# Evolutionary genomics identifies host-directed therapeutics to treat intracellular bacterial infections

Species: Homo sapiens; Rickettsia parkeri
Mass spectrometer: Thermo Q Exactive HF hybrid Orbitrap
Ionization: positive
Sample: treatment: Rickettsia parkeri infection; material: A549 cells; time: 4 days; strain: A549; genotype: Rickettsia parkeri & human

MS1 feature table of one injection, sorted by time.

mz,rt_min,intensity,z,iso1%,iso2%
756.259,9.60,3.7e5,-,-,-
318.177,9.60,3.3e5,-,-,-
84.044,9.60,2.4e5,-,-,-
249.072,9.61,2.2e6,1,10,-
534.319,9.61,1.8e6,2,69,-
504.294,9.61,1.3e6,3,94,-
285.689,9.61,1.1e6,2,36,-
603.348,9.61,1.1e6,3,122,-
206.055,9.61,9.2e5,-,-,-
516.655,9.61,8.0e5,-,-,-
318.202,9.61,7.4e5,-,-,-
645.567,9.61,6.7e5,2,46,-
499.116,9.61,6.0e5,-,-,-
516.855,9.61,5.5e5,-,-,-
645.818,9.61,4.3e5,-,-,-
152.057,9.61,3.8e5,-,-,-
741.716,9.61,3.4e5,-,-,-
286.158,9.61,3.3e5,-,-,-
552.839,9.61,3.1e5,-,-,-
222.656,9.61,3.0e5,-,-,-
397.261,9.61,2.9e5,2,69,-
873.292,9.61,2.8e5,-,-,-
696.419,9.61,2.8e5,3,187,-
715.935,9.61,2.7e5,-,-,-
304.032,9.61,2.4e5,-,-,-
664.339,9.61,1.6e6,1,32,-
140.141,9.61,7.5e5,-,-,-
366.096,9.61,7.1e5,-,-,-
356.549,9.61,5.0e5,3,52,-
184.088,9.61,4.7e5,-,-,-
317.218,9.61,4.1e5,-,-,-
184.055,9.61,3.9e5,-,-,-
385.717,9.61,3.8e5,3,53,-
803.792,9.61,3.4e5,3,82,-
517.255,9.61,2.6e5,-,-,-
115.087,9.62,1.7e6,-,-,-
70.065,9.62,4.1e5,-,-,-
292.114,9.62,2.5e5,-,-,-
285.119,9.63,8.7e5,1,17,-
552.338,9.63,6.9e5,-,-,-
77.039,9.63,3.9e5,-,-,-
467.254,9.63,3.8e5,2,58,-
123.115,9.63,3.1e5,-,-,-
504.267,9.63,2.8e6,2,45,-
664.841,9.63,9.0e5,2,59,-
443.229,9.63,6.5e5,3,55,-
200.619,9.63,2.7e5,-,-,-
373.208,9.63,2.5e5,-,-,-
666.132,9.64,2.5e6,1,26,6
756.374,9.64,2.4e6,2,79,-
100.076,9.64,1.8e6,-,-,-
437.133,9.64,1.3e6,-,-,-
268.102,9.64,5.9e5,-,-,-
502.955,9.64,3.5e5,3,73,-
221.077,9.64,3.5e5,-,-,-
393.127,9.64,3.3e5,-,-,-
805.362,9.64,3.1e5,-,-,-
520.082,9.64,2.9e5,-,-,-
715.792,9.64,2.6e5,-,-,-
552.277,9.64,2.3e5,-,-,-
428.573,9.65,2.1e6,3,74,-
125.000,9.65,8.3e5,-,-,-
642.355,9.65,7.2e5,2,83,-
418.704,9.65,2.8e5,-,-,-
271.182,9.65,2.4e5,-,-,-
180.086,9.65,2.4e6,1,8,-
521.066,9.65,2.1e6,1,15,-
283.019,9.65,1.7e6,1,10,-
225.016,9.65,1.5e6,-,-,-
97.028,9.65,8.0e5,-,-,-
140.011,9.65,7.2e5,-,-,-
257.124,9.65,7.1e5,-,-,-
414.539,9.65,4.4e5,3,92,-
839.696,9.65,3.6e5,-,-,-
387.198,9.65,3.5e5,-,-,-
423.090,9.65,3.4e5,-,-,-
127.039,9.65,3.2e5,-,-,-
841.414,9.65,2.9e5,-,-,-
74.096,9.66,1.5e6,-,-,-
359.014,9.66,4.9e5,-,-,-
85.028,9.66,4.5e5,-,-,-
196.961,9.66,2.5e5,-,-,-
184.064,9.67,1.5e6,-,-,-
106.086,9.67,1.2e6,-,-,-
453.748,9.67,5.6e5,2,47,-
216.124,9.67,5.5e5,2,29,-
404.193,9.67,5.4e5,2,34,-
204.134,9.67,5.2e5,-,-,-
543.048,9.67,4.6e5,-,-,-
666.803,9.67,4.4e5,-,-,-
414.160,9.67,4.1e5,-,-,-
781.095,9.67,4.1e5,-,-,-
734.486,9.67,4.1e5,-,-,-
839.127,9.67,4.0e5,-,-,-
355.011,9.67,3.5e5,-,-,-
315.079,9.67,3.3e5,-,-,-
777.099,9.67,3.3e5,3,173,-
779.900,9.67,3.1e5,2,84,-
839.555,9.67,3.0e5,-,-,-
404.443,9.67,2.6e5,-,-,-
621.842,9.67,2.5e5,-,-,-
666.516,9.68,7.7e5,-,-,-
715.593,9.68,7.1e5,2,61,-
666.373,9.68,6.4e5,-,-,-
472.072,9.68,6.3e5,-,-,-
279.702,9.68,6.1e5,2,42,-
666.659,9.68,6.0e5,-,-,-
715.843,9.68,5.8e5,2,61,-
77.039,9.68,4.8e5,-,-,-
431.240,9.68,4.1e5,-,-,-
715.342,9.68,3.8e5,-,-,-
508.280,9.68,3.6e5,-,-,-
464.192,9.68,3.0e5,-,-,-
245.142,9.68,2.6e5,-,-,-
214.032,9.68,2.5e5,-,-,-
632.730,9.68,2.4e5,-,-,-
777.601,9.68,6.3e5,-,-,-
768.122,9.68,5.8e5,1,24,-
320.108,9.68,4.9e5,-,-,-
846.099,9.68,4.8e5,-,-,-
222.655,9.68,3.9e5,-,-,-
749.280,9.68,3.2e5,-,-,-
277.152,9.68,3.1e5,-,-,-
635.733,9.68,2.7e5,-,-,-
630.728,9.68,2.6e5,-,-,-
666.229,9.68,2.3e5,-,-,-
218.150,9.69,2.8e6,1,8,-
219.134,9.69,3.7e5,-,-,-
484.754,9.70,1.1e6,2,45,-
243.109,9.70,9.6e5,-,-,-
395.109,9.70,3.9e5,-,-,-
590.825,9.70,3.4e5,2,63,-
846.433,9.70,2.9e5,-,-,-
630.927,9.70,2.8e5,-,-,-
424.101,9.70,2.8e5,-,-,-
524.940,9.70,2.7e5,-,-,-
276.166,9.70,2.1e6,1,12,-
345.105,9.70,1.8e6,1,10,-
321.221,9.70,1.2e6,2,42,-
630.327,9.70,9.2e5,-,-,-
525.274,9.70,7.4e5,2,38,-
630.528,9.70,4.8e5,-,-,-
845.932,9.70,3.5e5,3,94,-
214.105,9.70,2.6e5,-,-,-
629.726,9.71,5.5e5,-,-,-
787.157,9.71,4.6e5,2,102,-
260.168,9.71,3.9e5,-,-,-
525.608,9.71,3.4e5,-,-,-
630.127,9.72,1.0e6,-,-,-
629.927,9.72,9.2e5,-,-,-
304.186,9.72,7.3e5,-,-,-
525.107,9.72,5.1e5,3,93,-
359.192,9.72,4.5e5,-,-,-
250.093,9.72,3.8e5,-,-,-
786.905,9.72,3.6e5,2,122,-
298.097,9.72,3.4e5,-,-,-
401.236,9.72,8.0e5,3,78,-
248.087,9.72,5.6e5,-,-,-
572.322,9.72,4.8e5,3,77,-
374.129,9.72,3.4e5,-,-,-
859.629,9.72,2.9e5,-,-,-
612.016,9.72,2.7e5,-,-,-
248.666,9.73,1.0e6,2,16,-
288.678,9.73,6.4e5,2,29,-
446.235,9.73,5.8e5,-,-,-
651.245,9.73,5.6e5,1,27,-
321.706,9.73,5.3e5,2,47,-
454.155,9.73,4.2e5,-,-,-
735.414,9.73,3.9e5,-,-,-
735.128,9.73,3.6e5,-,-,-
292.102,9.73,3.4e5,-,-,-
496.324,9.73,2.5e5,-,-,-
248.160,9.75,2.3e6,1,9,-
406.248,9.75,1.8e6,2,39,-
213.098,9.75,6.9e5,-,-,-
370.730,9.75,5.8e5,2,38,-
184.028,9.75,5.1e5,-,-,-
747.058,9.75,4.8e5,3,97,-
875.442,9.75,3.2e5,2,87,-
624.521,9.75,2.9e5,-,-,-
284.135,9.75,1.1e6,-,-,-
271.103,9.75,7.6e5,-,-,-
762.092,9.75,5.8e5,-,-,-
531.299,9.75,5.1e5,2,64,-
875.691,9.75,3.6e5,2,59,-
347.192,9.75,2.6e5,-,-,-
401.151,9.75,2.5e5,-,-,-
184.025,9.76,3.9e5,-,-,-
375.198,9.76,2.4e5,-,-,-
184.081,9.77,1.7e6,-,-,-
432.220,9.77,1.4e6,1,18,-
332.562,9.77,1.1e6,-,-,-
73.789,9.77,7.9e5,-,-,-
442.763,9.77,7.5e5,2,53,-
647.373,9.77,5.6e5,2,70,-
393.161,9.77,5.6e5,-,-,-
675.941,9.77,4.2e5,-,-,-
73.791,9.77,4.0e5,-,-,-
184.091,9.77,4.0e5,-,-,-
676.142,9.77,3.6e5,-,-,-
686.098,9.77,3.6e5,-,-,-
166.026,9.77,3.5e5,-,-,-
208.653,9.77,3.0e5,-,-,-
428.261,9.77,2.7e5,-,-,-
349.731,9.77,4.3e5,-,-,-
537.327,9.77,2.5e5,3,68,-
136.062,9.78,2.0e6,1,6,-
100.076,9.78,1.8e6,-,-,-
184.065,9.78,1.4e6,-,-,-
285.119,9.78,1.1e6,1,10,-
303.177,9.78,4.4e5,-,-,-
675.741,9.78,3.2e5,-,-,-
676.343,9.78,3.2e5,-,-,-
304.161,9.79,2.8e6,1,14,-
61.040,9.79,7.6e5,-,-,-
514.606,9.79,5.2e5,3,94,-
64.016,9.79,4.9e5,-,-,-
179.048,9.79,4.1e5,-,-,-
305.182,9.80,1.8e6,1,12,-
187.000,9.80,1.4e6,-,-,-
74.096,9.80,1.3e6,-,-,-
243.109,9.80,1.3e6,-,-,-
673.740,9.80,1.0e6,-,-,-
184.985,9.80,5.0e5,-,-,-
841.420,9.80,3.0e5,-,-,-
186.981,9.80,2.5e5,-,-,-
673.139,9.80,2.6e6,-,-,-
673.339,9.80,2.6e6,-,-,-
673.539,9.80,2.0e6,-,-,-
672.938,9.80,1.7e6,1,31,-
277.139,9.80,1.0e6,-,-,-
95.049,9.80,9.1e5,-,-,-
444.103,9.80,7.1e5,-,-,-
270.119,9.80,6.7e5,-,-,-
780.993,9.80,3.0e5,-,-,-
428.243,9.80,2.8e5,-,-,-
225.016,9.81,2.7e6,1,8,-
243.026,9.81,2.3e6,1,9,-
127.039,9.81,1.9e6,1,9,-
401.061,9.81,1.0e6,1,10,-
283.019,9.81,1.0e6,-,-,-
207.005,9.81,6.3e5,-,-,-
521.067,9.81,4.9e5,1,19,-
522.939,9.81,4.7e5,3,76,-
756.068,9.81,4.0e5,3,98,-
780.792,9.81,3.1e5,-,-,-
109.028,9.81,2.9e5,-,-,-
140.995,9.81,2.9e5,-,-,-
841.170,9.81,2.4e5,2,127,-
278.694,9.82,1.9e6,2,31,-
418.261,9.82,9.0e5,2,57,-
415.260,9.82,8.2e5,2,42,-
77.039,9.82,4.5e5,-,-,-
692.893,9.82,4.3e5,2,70,-
93.074,9.82,1.5e6,-,-,-
262.151,9.82,1.2e6,1,11,-
307.703,9.82,2.5e5,-,-,-
122.081,9.83,8.3e5,-,-,-
275.171,9.83,7.4e5,1,18,-
462.265,9.83,3.9e5,3,107,-
214.102,9.84,6.7e5,-,-,-
715.859,9.85,1.2e6,2,61,-
289.162,9.85,9.8e5,1,11,-
310.008,9.85,8.8e5,-,-,-
411.246,9.85,5.1e5,1,31,-
357.056,9.85,4.5e5,-,-,-
488.282,9.85,3.0e5,-,-,-
399.241,9.85,2.9e5,-,-,-
474.920,9.85,2.7e5,3,64,-
292.982,9.85,2.6e5,-,-,-
458.901,9.85,2.5e5,3,82,-
206.127,9.85,1.1e6,2,15,-
489.114,9.85,1.1e6,1,20,-
373.544,9.85,1.1e6,3,47,-
184.065,9.85,7.2e5,-,-,-
77.039,9.86,4.2e5,-,-,-
582.060,9.86,3.5e5,-,-,-
245.056,9.86,3.1e5,-,-,-
450.256,9.86,3.0e5,2,52,-
88.021,9.86,2.7e5,-,-,-
234.145,9.87,2.2e6,1,9,-
309.182,9.87,5.0e5,3,69,-
463.270,9.87,3.7e5,2,47,-
290.146,9.87,1.8e6,1,12,-
283.164,9.87,9.5e5,2,21,-
261.155,9.87,9.0e5,1,10,-
356.076,9.87,8.7e5,-,-,-
532.187,9.87,5.4e5,-,-,-
372.740,9.87,3.3e5,-,-,-
480.269,9.87,2.6e5,-,-,-
730.237,9.87,2.4e5,-,-,-
725.281,9.87,2.4e5,-,-,-
271.103,9.88,1.3e6,1,12,-
510.524,9.88,5.9e5,-,-,-
191.102,9.88,4.3e5,-,-,-
392.551,9.89,1.2e6,3,67,-
324.059,9.89,7.8e5,1,9,-
510.724,9.89,3.6e5,-,-,-
708.255,9.89,3.3e5,-,-,-
507.520,9.89,2.4e5,-,-,-
335.716,9.89,2.3e5,-,-,-
262.140,9.90,1.1e6,-,-,-
615.154,9.90,9.7e5,1,24,-
95.049,9.90,9.1e5,-,-,-
706.065,9.90,8.7e5,-,-,-
795.661,9.90,6.6e5,2,50,-
458.722,9.90,5.8e5,2,44,-
264.679,9.90,3.1e5,-,-,-
507.720,9.90,3.1e5,-,-,-
214.031,9.90,2.4e5,-,-,-
61.040,9.90,7.6e5,-,-,-
795.411,9.90,3.9e5,2,153,-
144.065,9.91,1.4e6,-,-,-
96.044,9.91,8.8e5,-,-,-
311.674,9.91,8.3e5,2,31,-
630.070,9.91,7.5e5,1,22,-
168.065,9.91,7.3e5,-,-,-
67.564,9.91,6.4e5,-,-,-
126.055,9.91,5.3e5,-,-,-
510.323,9.91,3.4e5,-,-,-
67.565,9.91,3.3e5,-,-,-
422.036,9.91,3.1e5,-,-,-
152.019,9.91,2.9e5,-,-,-
69.456,9.91,2.7e5,-,-,-
505.118,9.92,1.7e6,-,-,-
467.225,9.92,1.0e6,2,54,-
505.318,9.92,7.2e5,-,-,-
436.738,9.92,7.0e5,2,38,-
241.031,9.92,6.1e5,-,-,-
98.060,9.92,2.8e5,-,-,-
507.921,9.92,2.5e5,-,-,-
291.130,9.92,3.6e5,-,-,-
717.704,9.93,3.2e5,3,109,-
504.917,9.94,1.9e6,-,-,-
504.717,9.94,1.5e6,1,10,-
300.695,9.94,5.6e5,2,27,-
470.926,9.94,4.4e5,3,82,-
271.687,9.94,4.0e5,2,28,-
319.161,9.94,2.8e5,-,-,-
631.145,9.94,2.6e5,-,-,-
775.425,9.94,2.5e5,-,-,-
339.193,9.95,6.3e5,3,52,-
630.895,9.95,3.7e5,-,-,-
505.519,9.95,3.4e5,-,-,-
508.286,9.95,9.3e5,2,51,-
429.040,9.95,5.5e5,-,-,-
206.055,9.95,3.0e5,-,-,-
325.180,9.95,2.4e5,-,-,-
476.278,9.96,1.8e6,2,48,-
529.289,9.96,1.1e6,3,69,-
106.086,9.96,9.4e5,-,-,-
252.162,9.96,6.8e5,2,20,-
793.430,9.96,6.4e5,2,80,-
309.165,9.96,3.9e5,-,-,-
252.169,9.96,3.0e5,-,-,-
630.644,9.96,3.0e5,-,-,-
603.353,9.96,2.8e5,2,71,-
236.168,9.96,2.7e5,-,-,-
180.088,9.97,4.6e5,-,-,-
499.311,9.97,2.7e5,-,-,-
88.076,9.97,7.5e5,-,-,-
427.921,9.98,6.7e5,3,59,-
517.935,9.98,4.3e5,3,66,-
133.028,9.98,3.3e5,-,-,-
214.146,9.98,2.5e5,-,-,-
365.727,9.98,2.4e5,2,42,-
100.076,9.99,1.8e6,-,-,-
321.177,9.99,1.3e6,1,13,-
554.078,9.99,1.0e6,1,18,-
451.167,9.99,4.4e5,-,-,-
458.741,9.99,2.9e5,-,-,-
216.152,10.00,6.2e5,2,20,-
431.298,10.00,3.1e5,1,22,-
330.208,10.00,1.3e6,2,29,-
106.086,10.00,1.0e6,-,-,-
100.076,10.01,1.8e6,-,-,-
450.018,10.01,2.7e5,-,-,-
779.700,10.01,2.6e5,-,-,-
441.111,10.01,2.3e5,-,-,-
208.982,10.01,2.3e5,-,-,-
422.706,10.02,1.9e6,2,37,-
469.270,10.02,6.5e5,2,55,-
652.315,10.02,2.7e5,2,74,-
298.052,10.02,9.3e5,-,-,-
473.199,10.04,2.7e5,-,-,-
306.197,10.04,2.6e5,2,37,-
422.036,10.05,2.8e6,1,11,-
567.062,10.05,9.3e5,1,20,-
589.045,10.05,7.1e5,-,-,-
64.897,10.05,5.9e5,-,-,-
665.039,10.05,4.0e5,-,-,-
97.028,10.05,3.5e5,-,-,-
779.518,10.05,3.2e5,-,-,-
64.899,10.05,2.9e5,-,-,-
214.640,10.05,2.6e5,-,-,-
146.020,10.05,2.4e5,-,-,-
261.037,10.06,1.1e6,-,-,-
273.174,10.06,5.1e5,-,-,-
292.043,10.07,3.6e5,-,-,-
443.759,10.07,2.6e5,-,-,-
